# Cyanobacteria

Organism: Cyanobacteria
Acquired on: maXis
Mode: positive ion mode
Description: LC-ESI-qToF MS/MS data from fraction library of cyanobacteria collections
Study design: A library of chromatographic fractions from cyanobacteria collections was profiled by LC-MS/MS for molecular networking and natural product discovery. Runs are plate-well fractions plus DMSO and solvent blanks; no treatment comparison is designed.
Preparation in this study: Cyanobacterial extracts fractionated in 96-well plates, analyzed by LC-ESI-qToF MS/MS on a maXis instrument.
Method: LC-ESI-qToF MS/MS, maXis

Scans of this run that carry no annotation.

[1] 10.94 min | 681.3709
226.9506  100
228.9545  46
243.9439  60
254.8811  46
362.9272  63
593.2734  41
607.3107  49
649.3060  44
663.4501  83
679.4376  43

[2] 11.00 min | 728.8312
108.9477  10
158.9583  11
320.8753  8
364.9117  9
456.8423  11
465.0411  8
685.4350  100
686.4384  63
687.4455  25
688.4359  11

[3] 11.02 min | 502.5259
158.9617  31
184.8859  28
226.9526  100
227.9539  28
252.8806  54
320.8660  43
388.8517  44
389.8593  28
500.3699  28
500.5224  55

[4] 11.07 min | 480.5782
107.9668  39
210.9712  48
229.2352  41
255.2994  54
256.2591  83
269.8304  40
346.8105  41
405.2021  40
441.2947  100
477.1128  52

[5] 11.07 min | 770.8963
158.9629  20
226.9496  100
430.9081  23
431.9521  10
498.8966  24
503.8401  10
566.8922  20
570.8972  10
767.4769  18
768.4857  11

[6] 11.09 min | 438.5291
140.1384  51
185.8869  60
186.2198  51
253.8744  79
254.8807  50
320.8658  50
329.2383  69
371.1616  100
406.2177  55
436.4935  58

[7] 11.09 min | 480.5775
158.9660  46
195.1154  48
226.9610  50
227.2197  42
228.2620  44
243.2841  55
256.2574  100
264.9397  44
270.3067  47
441.3049  54

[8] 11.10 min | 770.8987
138.1031  12
158.9634  18
226.9494  100
362.9242  49
398.4449  13
430.9117  15
498.8979  47
566.8934  28
634.8867  18
636.9250  11

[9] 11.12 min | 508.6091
97.0994  35
240.2872  34
256.2608  100
257.2587  38
284.2916  55
352.8707  39
447.2706  34
471.7972  56
472.3075  37
506.5647  61

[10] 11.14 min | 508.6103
226.9494  100
306.8958  62
374.8765  49
442.8768  52
471.7891  49
502.5078  69
504.5226  58
505.3448  59
505.4091  42
506.5533  45

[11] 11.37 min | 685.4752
134.0478  60
147.1818  63
159.0401  66
176.0403  65
227.0603  100
376.0841  60
488.1728  62
522.8529  78
619.8316  76
683.7529  62

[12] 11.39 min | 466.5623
172.1988  100
227.0647  42
231.0181  49
395.3170  57
464.6998  47
464.7466  74

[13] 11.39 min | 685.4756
159.0442  93
201.1565  71
227.0602  100
266.0927  58
295.0821  60
349.1666  62
400.9936  56
538.8165  85
551.1649  62
651.7267  56

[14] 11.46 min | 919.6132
159.0412  22
201.0460  22
227.0606  45
321.0162  22
553.5132  100
554.5143  69
555.5242  38
641.5702  28
771.2288  20
918.0142  36

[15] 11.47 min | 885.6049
227.0578  100
229.0610  75
295.0866  68
431.1212  68
494.8003  91
547.5381  78
575.5454  89
584.1799  83
636.1807  74
863.1989  80

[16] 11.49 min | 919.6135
227.0598  53
431.1238  50
553.5055  100
554.5153  94
555.5159  53
624.5563  27
641.5673  48
675.6285  21
720.1994  27
918.0206  32

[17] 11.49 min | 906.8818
159.0433  16
227.0618  100
295.0785  16
431.1214  14
594.5739  16
635.1790  24
703.1998  20
839.2742  18
903.9886  22
905.0089  33

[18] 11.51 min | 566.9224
159.0388  31
227.0598  100
247.0200  5
295.0792  20
363.1002  66
431.1200  51
432.1185  6
499.1406  6
525.2232  6
564.6388  6

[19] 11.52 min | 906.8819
227.0601  100
363.1010  22
499.1368  20
567.1600  19
575.5356  24
635.1826  23
636.1805  18
771.2205  22
903.9943  36
904.9914  34

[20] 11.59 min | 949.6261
227.0580  18
494.8062  17
495.8029  20
503.4856  100
504.4874  26
623.5574  14
707.6439  47
708.6504  26
709.6437  11
917.9993  11

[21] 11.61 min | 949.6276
159.0390  21
227.0615  34
431.1231  15
494.8061  27
495.8128  19
503.4868  100
504.4877  42
621.5652  23
707.6446  48
708.6523  25

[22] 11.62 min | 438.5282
369.4246  59
371.3365  100

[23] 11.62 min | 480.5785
159.0412  75
217.8457  100
243.0440  94
269.2419  75
362.2660  83
383.9365  75
414.4755  79
447.2897  94
478.5669  85
478.6932  88

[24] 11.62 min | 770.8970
159.0411  24
227.0624  100
363.0280  12
363.0967  15
431.1197  40
494.7944  14
499.1370  31
567.1626  25
635.1809  15
703.1964  33

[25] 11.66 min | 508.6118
227.0597  100
300.0302  37
308.9510  36
373.3955  55
390.8799  38
441.5089  44
470.5523  50
477.0306  44
496.7979  38
506.7996  54

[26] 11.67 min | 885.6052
159.0405  89
227.0614  100
245.0967  36
403.4845  36
494.8042  94
495.8120  45
575.5447  46
825.9318  88
826.9308  61
827.9335  37

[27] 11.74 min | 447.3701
150.1277  27
159.0392  25
227.0616  100
241.0217  28
244.0580  57
259.1509  31
263.0293  31
444.6737  42
445.4827  32
445.6727  31

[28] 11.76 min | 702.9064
159.0383  10
160.0469  8
227.0614  44
295.0815  9
363.1024  29
431.1242  100
432.1280  8
499.1436  27
567.1625  22
635.1888  10

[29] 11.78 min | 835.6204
159.0394  20
227.0617  100
363.1015  19
431.1242  11
503.1436  9
567.1626  33
635.1785  14
703.2031  42
721.9594  10
723.1581  9

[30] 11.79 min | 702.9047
159.0383  60
160.0415  11
227.0617  100
363.1042  36
431.1247  56
499.1385  15
567.1686  12
643.9124  13
699.8540  10
701.3242  12

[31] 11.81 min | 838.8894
159.0372  13
227.0605  100
228.0628  16
363.1043  24
431.1247  45
567.1705  42
635.1846  23
703.2023  35
771.2308  13
835.9831  14

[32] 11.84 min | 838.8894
227.0050  100
229.0129  13
243.9909  12
295.0047  21
363.0091  26
431.0173  38
499.0249  25
567.0224  19
635.0276  17
703.0284  31

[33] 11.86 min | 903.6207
226.9501  100
362.9234  29
520.2516  28
547.2706  16
561.2390  16
575.2638  29
623.2755  40
634.8674  27
661.3062  39
901.5787  31

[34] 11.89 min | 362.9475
91.0049  5
159.0016  79
159.1093  5
227.0052  100
229.0103  5
252.9430  6
263.1881  5
293.2453  5
361.2858  6
361.3286  8

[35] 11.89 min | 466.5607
227.0002  81
229.0328  70
230.9588  74
321.9452  81
363.0272  100
399.0686  80
420.4428  76
431.3824  72
440.0581  85
464.4905  85

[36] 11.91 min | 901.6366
159.0398  28
227.0610  92
363.1052  26
499.1383  23
560.5142  31
561.5123  67
622.5815  62
623.5845  100
624.5833  40
661.6250  80

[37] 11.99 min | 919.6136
227.0607  100
295.0931  14
363.1039  37
499.1411  20
539.5055  19
567.1617  14
635.1857  13
916.0197  14
917.0281  14
918.0018  29

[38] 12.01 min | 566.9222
159.0017  22
227.0057  100
228.0058  9
295.0097  23
363.0118  93
431.0168  56
432.0214  6
522.6722  6
564.5936  6
564.7330  9

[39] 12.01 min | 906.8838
227.0055  100
363.0129  28
562.3807  30
575.4001  32
576.4078  22
624.4360  59
662.4596  38
902.8011  46
903.7942  60
904.7949  57

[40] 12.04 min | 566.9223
159.0026  22
216.9713  10
227.0065  100
295.0099  26
363.0146  87
364.0164  16
431.0172  74
499.0227  9
533.4637  9
564.5811  13

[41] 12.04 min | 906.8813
227.0058  100
575.3975  27
576.4028  24
623.4385  27
624.4392  33
635.0283  25
661.4589  37
902.8036  35
903.7891  46
904.7832  38

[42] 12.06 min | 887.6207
159.0411  14
227.0612  63
363.1046  15
431.1248  36
567.1674  15
575.5424  13
591.5472  26
610.5823  20
826.9484  17
885.9825  100

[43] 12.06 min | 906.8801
227.0611  100
363.1003  41
562.5241  31
575.5428  57
576.5424  31
661.6119  32
703.2114  32
903.0238  38
904.0179  57
904.9990  46

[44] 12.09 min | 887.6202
159.0385  51
227.0608  66
431.1222  28
548.5012  27
591.5391  96
592.5557  34
608.5469  27
609.5647  46
825.9284  41
885.9789  100

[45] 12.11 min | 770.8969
158.9997  31
227.0044  100
229.0085  18
289.2477  11
363.0125  34
431.0160  37
499.0226  33
567.0222  43
635.0227  14
703.0379  13

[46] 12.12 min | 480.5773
167.1817  50
226.9995  100
239.0118  59
398.4178  53
441.4158  46
477.5078  61

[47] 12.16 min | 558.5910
159.0014  43
227.0066  97
352.9805  91
354.9811  51
363.0223  43
422.9869  50
431.0116  45
555.9744  100
556.4767  53
556.6958  45

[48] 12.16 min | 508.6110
90.9943  57
217.8577  67
281.2458  73
284.8896  68
319.9483  63
363.8698  62
371.2351  57
474.4320  59
489.9136  100
506.6830  81

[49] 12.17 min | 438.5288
172.1595  80
186.9386  100
371.2467  57
401.0994  76
406.8124  73
435.3233  73

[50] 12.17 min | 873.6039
159.0036  48
227.0039  61
431.0175  37
499.0181  32
535.3589  83
536.3628  28
567.0268  31
594.3795  42
595.3965  100
596.4023  44

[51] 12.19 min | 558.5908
227.0598  100
295.0715  33
353.0679  52
363.0987  62
440.9972  36
522.8688  29
555.7270  28
555.8149  27
556.6255  31
556.8018  31

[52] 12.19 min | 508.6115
316.9496  40
358.9436  40
441.3777  46
441.5283  54
446.0241  48
452.1118  74
464.0249  43
505.6661  47
506.7636  56
506.7941  100

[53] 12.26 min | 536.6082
227.0596  100
363.1121  47
368.3085  48
490.0472  85
492.7738  89
533.7382  60
533.8066  70
534.5356  73
534.6930  50
535.0967  49

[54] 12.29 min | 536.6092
227.0597  65
266.0941  53
423.3415  47
533.5719  51
533.6148  69
533.7120  44
533.8438  62
534.0861  59
534.8108  100
534.8225  94

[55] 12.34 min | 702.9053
159.0390  62
227.0600  95
295.0825  13
363.0950  42
431.1232  100
432.1290  17
499.1464  24
568.1637  11
591.6584  13
635.1849  11

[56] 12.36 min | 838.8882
159.0388  39
227.0604  100
363.0993  11
431.1246  20
432.1203  17
499.1351  10
567.1588  35
635.1785  25
703.2071  20
771.2152  12

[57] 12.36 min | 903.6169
159.0411  11
227.0597  100
363.0987  19
431.1184  16
521.5149  12
567.1528  16
623.5863  21
635.1811  29
661.6157  13
771.2291  12

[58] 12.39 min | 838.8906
159.0402  16
206.1507  8
227.0619  100
228.0618  9
295.0863  9
363.0981  16
431.1170  17
567.1586  26
635.1790  16
703.2025  14

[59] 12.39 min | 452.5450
132.0262  74
172.2064  85
173.0984  69
180.0850  85
181.0722  69
194.1870  91
217.0296  93
259.1425  69
383.2736  100
414.4836  94

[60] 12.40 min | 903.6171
159.0435  14
227.0600  100
363.1001  43
431.1153  24
567.1628  20
575.5403  14
635.1800  28
661.6133  22
771.2213  18
902.0137  24

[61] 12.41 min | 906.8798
159.0387  25
227.0602  100
295.0802  22
363.1042  20
567.1525  29
576.5442  19
635.1827  38
703.2007  18
771.2272  30
905.0051  20

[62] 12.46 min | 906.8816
159.0412  21
227.0621  100
363.0988  54
567.1617  24
635.1855  22
661.6259  25
703.1991  27
771.2198  27
839.2512  25
904.9982  36
